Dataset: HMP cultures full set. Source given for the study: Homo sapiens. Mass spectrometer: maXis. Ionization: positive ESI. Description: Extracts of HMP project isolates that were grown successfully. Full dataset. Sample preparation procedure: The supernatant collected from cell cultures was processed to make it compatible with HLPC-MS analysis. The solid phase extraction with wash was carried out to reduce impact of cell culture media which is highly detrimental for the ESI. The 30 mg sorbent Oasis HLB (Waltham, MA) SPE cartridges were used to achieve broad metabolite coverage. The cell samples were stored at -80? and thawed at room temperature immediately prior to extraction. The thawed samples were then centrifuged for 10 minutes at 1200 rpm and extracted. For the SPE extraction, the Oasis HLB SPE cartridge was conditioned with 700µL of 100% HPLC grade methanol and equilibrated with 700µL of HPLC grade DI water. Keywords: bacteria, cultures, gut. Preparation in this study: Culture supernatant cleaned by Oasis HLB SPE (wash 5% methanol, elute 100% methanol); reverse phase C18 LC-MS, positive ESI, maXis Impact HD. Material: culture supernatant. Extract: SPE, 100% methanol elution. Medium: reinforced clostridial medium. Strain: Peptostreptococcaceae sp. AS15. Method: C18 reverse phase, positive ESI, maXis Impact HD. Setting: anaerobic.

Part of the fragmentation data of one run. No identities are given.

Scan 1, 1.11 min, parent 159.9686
mz=113.971 int=7 / mz=127.041 int=6 / mz=128.012 int=8 / mz=131.971 int=5 / mz=132.027 int=6 / mz=132.082 int=4 / mz=141.961 int=5 / mz=143.017 int=100 / mz=144.079 int=24 / mz=145.936 int=6 / mz=148.959 int=6 / mz=153.957 int=8 / mz=154.065 int=6 / mz=159.966 int=10

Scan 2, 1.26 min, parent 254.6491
mz=84.083 int=28 / mz=86.097 int=58 / mz=87.100 int=18 / mz=110.070 int=100 / mz=136.077 int=27 / mz=157.127 int=36 / mz=162.105 int=40 / mz=166.063 int=33 / mz=181.106 int=14 / mz=185.128 int=18 / mz=188.063 int=18 / mz=209.164 int=14 / mz=227.116 int=47 / mz=235.122 int=20

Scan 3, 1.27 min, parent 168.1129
mz=84.963 int=13 / mz=97.987 int=6 / mz=98.101 int=8 / mz=125.989 int=7 / mz=126.061 int=7 / mz=132.957 int=7 / mz=137.078 int=6 / mz=138.068 int=6 / mz=139.120 int=9 / mz=141.111 int=6 / mz=152.073 int=8 / mz=153.092 int=17 / mz=156.152 int=6 / mz=168.115 int=100

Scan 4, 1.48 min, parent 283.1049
mz=84.043 int=9 / mz=91.053 int=9 / mz=100.114 int=11 / mz=109.096 int=9 / mz=135.048 int=13 / mz=164.108 int=14 / mz=165.994 int=9 / mz=197.081 int=15 / mz=197.128 int=12 / mz=256.170 int=12 / mz=261.114 int=12 / mz=279.088 int=9 / mz=281.094 int=9 / mz=283.107 int=100

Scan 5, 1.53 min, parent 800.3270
mz=261.122 int=8 / mz=280.096 int=100 / mz=281.099 int=14 / mz=283.107 int=31 / mz=284.105 int=8 / mz=299.071 int=7 / mz=317.077 int=14 / mz=335.093 int=47 / mz=336.095 int=6 / mz=345.077 int=8 / mz=363.084 int=38 / mz=364.085 int=5 / mz=410.154 int=58 / mz=410.653 int=21

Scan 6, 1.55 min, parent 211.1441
mz=107.050 int=5 / mz=114.089 int=5 / mz=134.037 int=4 / mz=140.001 int=5 / mz=144.032 int=4 / mz=146.056 int=4 / mz=147.991 int=4 / mz=168.053 int=11 / mz=177.055 int=11 / mz=183.148 int=11 / mz=188.052 int=5 / mz=189.128 int=5 / mz=209.129 int=5 / mz=211.146 int=100

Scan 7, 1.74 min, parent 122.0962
mz=105.071 int=100 / mz=106.072 int=5 / mz=111.093 int=3 / mz=122.096 int=33

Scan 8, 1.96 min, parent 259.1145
mz=84.064 int=6 / mz=84.081 int=16 / mz=86.105 int=5 / mz=107.042 int=7 / mz=129.100 int=7 / mz=130.067 int=10 / mz=130.085 int=6 / mz=146.056 int=8 / mz=176.071 int=6 / mz=191.996 int=7 / mz=208.134 int=6 / mz=237.114 int=8 / mz=256.193 int=10 / mz=259.117 int=100

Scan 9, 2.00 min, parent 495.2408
mz=86.096 int=6 / mz=110.073 int=7 / mz=120.084 int=6 / mz=127.079 int=6 / mz=136.075 int=12 / mz=155.082 int=11 / mz=164.067 int=6 / mz=173.093 int=11 / mz=230.115 int=14 / mz=259.114 int=100 / mz=260.097 int=6 / mz=260.118 int=8 / mz=416.233 int=7 / mz=463.243 int=6

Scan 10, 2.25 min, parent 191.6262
mz=84.092 int=5 / mz=86.097 int=46 / mz=93.043 int=7 / mz=110.070 int=100 / mz=111.071 int=5 / mz=120.083 int=8 / mz=134.100 int=6 / mz=137.097 int=9 / mz=154.968 int=4 / mz=159.044 int=7 / mz=163.102 int=4 / mz=166.065 int=9 / mz=176.068 int=5 / mz=177.054 int=6

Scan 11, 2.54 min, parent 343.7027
mz=112.087 int=14 / mz=120.080 int=11 / mz=127.086 int=9 / mz=142.097 int=46 / mz=155.081 int=12 / mz=156.095 int=21 / mz=157.109 int=8 / mz=169.108 int=22 / mz=186.134 int=11 / mz=197.103 int=8 / mz=214.130 int=43 / mz=229.154 int=100 / mz=230.158 int=12 / mz=311.181 int=10

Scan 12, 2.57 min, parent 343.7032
mz=86.098 int=17 / mz=112.087 int=25 / mz=116.070 int=13 / mz=120.080 int=18 / mz=142.095 int=25 / mz=155.081 int=20 / mz=169.108 int=15 / mz=172.110 int=34 / mz=183.149 int=23 / mz=185.165 int=13 / mz=186.135 int=17 / mz=214.131 int=69 / mz=215.137 int=24 / mz=229.154 int=100

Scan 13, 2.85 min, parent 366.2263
mz=86.096 int=31 / mz=110.072 int=35 / mz=152.081 int=49 / mz=153.086 int=4 / mz=156.081 int=4 / mz=180.077 int=72 / mz=183.150 int=7 / mz=211.146 int=5 / mz=229.154 int=100 / mz=230.156 int=6 / mz=265.162 int=10 / mz=293.162 int=58 / mz=294.164 int=7 / mz=324.227 int=6

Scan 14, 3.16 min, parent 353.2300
mz=120.078 int=4 / mz=136.078 int=7 / mz=144.044 int=5 / mz=156.073 int=4 / mz=169.136 int=5 / mz=196.139 int=5 / mz=275.224 int=5 / mz=279.175 int=6 / mz=310.234 int=6 / mz=326.081 int=5 / mz=329.076 int=5 / mz=333.140 int=9 / mz=351.206 int=10 / mz=353.229 int=100

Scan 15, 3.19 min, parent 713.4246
mz=86.096 int=5 / mz=120.081 int=8 / mz=195.116 int=3 / mz=241.149 int=4 / mz=245.128 int=4 / mz=279.171 int=6 / mz=338.204 int=8 / mz=342.181 int=4 / mz=376.223 int=4 / mz=473.275 int=100 / mz=474.279 int=32 / mz=475.279 int=4 / mz=572.343 int=13 / mz=573.343 int=4

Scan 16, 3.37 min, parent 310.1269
mz=81.069 int=21 / mz=123.115 int=88 / mz=124.120 int=19 / mz=136.049 int=15 / mz=139.054 int=17 / mz=141.016 int=72 / mz=144.097 int=21 / mz=243.157 int=15 / mz=244.127 int=14 / mz=256.011 int=14 / mz=263.124 int=100 / mz=264.128 int=46 / mz=305.097 int=14 / mz=310.123 int=76

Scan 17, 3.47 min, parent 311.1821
mz=99.083 int=8 / mz=110.073 int=7 / mz=113.093 int=7 / mz=118.921 int=8 / mz=120.082 int=11 / mz=140.113 int=8 / mz=145.049 int=7 / mz=167.117 int=8 / mz=201.078 int=12 / mz=226.032 int=7 / mz=237.095 int=7 / mz=247.127 int=7 / mz=292.223 int=8 / mz=311.183 int=100

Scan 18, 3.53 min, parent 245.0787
mz=86.097 int=11 / mz=118.946 int=10 / mz=120.080 int=9 / mz=124.078 int=11 / mz=138.052 int=8 / mz=142.062 int=9 / mz=150.013 int=9 / mz=154.085 int=9 / mz=155.057 int=8 / mz=193.002 int=8 / mz=202.062 int=9 / mz=222.097 int=14 / mz=233.136 int=12 / mz=245.077 int=100

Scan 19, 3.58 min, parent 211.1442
mz=84.958 int=11 / mz=86.096 int=10 / mz=114.088 int=5 / mz=126.129 int=5 / mz=154.069 int=7 / mz=155.087 int=6 / mz=156.106 int=6 / mz=158.059 int=7 / mz=167.036 int=6 / mz=167.153 int=7 / mz=172.116 int=4 / mz=183.149 int=9 / mz=195.145 int=7 / mz=211.145 int=100

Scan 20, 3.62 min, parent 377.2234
mz=120.079 int=10 / mz=154.121 int=6 / mz=184.061 int=7 / mz=244.115 int=6 / mz=249.140 int=7 / mz=290.176 int=6 / mz=296.890 int=6 / mz=302.791 int=7 / mz=313.110 int=8 / mz=337.006 int=6 / mz=347.096 int=6 / mz=375.233 int=7 / mz=375.263 int=6 / mz=377.219 int=100

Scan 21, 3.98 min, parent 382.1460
mz=123.115 int=7 / mz=146.037 int=2 / mz=213.036 int=100 / mz=214.041 int=4 / mz=218.940 int=3 / mz=221.165 int=2 / mz=235.151 int=2 / mz=297.113 int=3 / mz=304.056 int=3 / mz=326.143 int=3 / mz=335.150 int=30 / mz=336.150 int=10 / mz=337.126 int=4 / mz=382.146 int=55

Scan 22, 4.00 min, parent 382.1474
mz=81.074 int=6 / mz=84.045 int=4 / mz=123.119 int=9 / mz=200.027 int=6 / mz=213.036 int=100 / mz=214.040 int=4 / mz=309.998 int=4 / mz=323.965 int=4 / mz=335.147 int=65 / mz=336.149 int=10 / mz=337.121 int=5 / mz=337.145 int=4 / mz=344.980 int=5 / mz=382.145 int=73

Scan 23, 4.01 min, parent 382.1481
mz=107.085 int=9 / mz=131.002 int=7 / mz=145.011 int=8 / mz=147.080 int=7 / mz=212.152 int=8 / mz=213.037 int=100 / mz=214.025 int=13 / mz=222.107 int=8 / mz=282.073 int=8 / mz=333.097 int=10 / mz=335.147 int=70 / mz=337.151 int=9 / mz=380.090 int=8 / mz=382.150 int=66

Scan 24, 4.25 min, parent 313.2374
mz=80.947 int=15 / mz=83.085 int=12 / mz=89.060 int=9 / mz=91.065 int=17 / mz=120.081 int=11 / mz=130.066 int=11 / mz=137.132 int=14 / mz=150.130 int=10 / mz=191.015 int=8 / mz=194.189 int=15 / mz=201.071 int=13 / mz=282.124 int=17 / mz=303.115 int=11 / mz=313.233 int=100

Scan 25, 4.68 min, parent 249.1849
mz=116.925 int=7 / mz=120.081 int=7 / mz=133.068 int=13 / mz=148.023 int=4 / mz=166.947 int=10 / mz=179.003 int=8 / mz=192.107 int=11 / mz=193.124 int=21 / mz=194.119 int=4 / mz=208.081 int=12 / mz=209.118 int=8 / mz=217.123 int=8 / mz=236.066 int=6 / mz=249.184 int=100

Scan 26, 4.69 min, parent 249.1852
mz=125.084 int=7 / mz=164.109 int=8 / mz=193.122 int=35 / mz=194.003 int=6 / mz=194.120 int=4 / mz=211.146 int=4 / mz=236.114 int=11 / mz=249.188 int=100

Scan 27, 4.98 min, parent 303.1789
mz=118.999 int=19 / mz=137.009 int=13 / mz=153.003 int=18 / mz=155.021 int=13 / mz=156.001 int=10 / mz=171.011 int=19 / mz=201.119 int=14 / mz=219.091 int=14 / mz=221.100 int=20 / mz=223.002 int=12 / mz=237.099 int=22 / mz=238.854 int=12 / mz=239.098 int=10 / mz=303.179 int=100

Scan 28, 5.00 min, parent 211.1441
mz=86.097 int=12 / mz=96.989 int=11 / mz=115.094 int=10 / mz=150.937 int=10 / mz=153.069 int=10 / mz=154.085 int=10 / mz=159.101 int=11 / mz=168.137 int=16 / mz=171.114 int=14 / mz=171.136 int=9 / mz=183.148 int=13 / mz=186.968 int=9 / mz=189.086 int=9 / mz=211.145 int=100

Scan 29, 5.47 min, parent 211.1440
mz=86.100 int=7 / mz=98.060 int=8 / mz=99.066 int=10 / mz=114.090 int=18 / mz=125.032 int=7 / mz=127.082 int=6 / mz=139.127 int=10 / mz=154.068 int=11 / mz=155.973 int=7 / mz=169.944 int=7 / mz=183.151 int=7 / mz=196.121 int=7 / mz=206.132 int=8 / mz=211.146 int=100

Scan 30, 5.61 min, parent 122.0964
mz=105.071 int=100 / mz=113.964 int=6 / mz=122.097 int=36
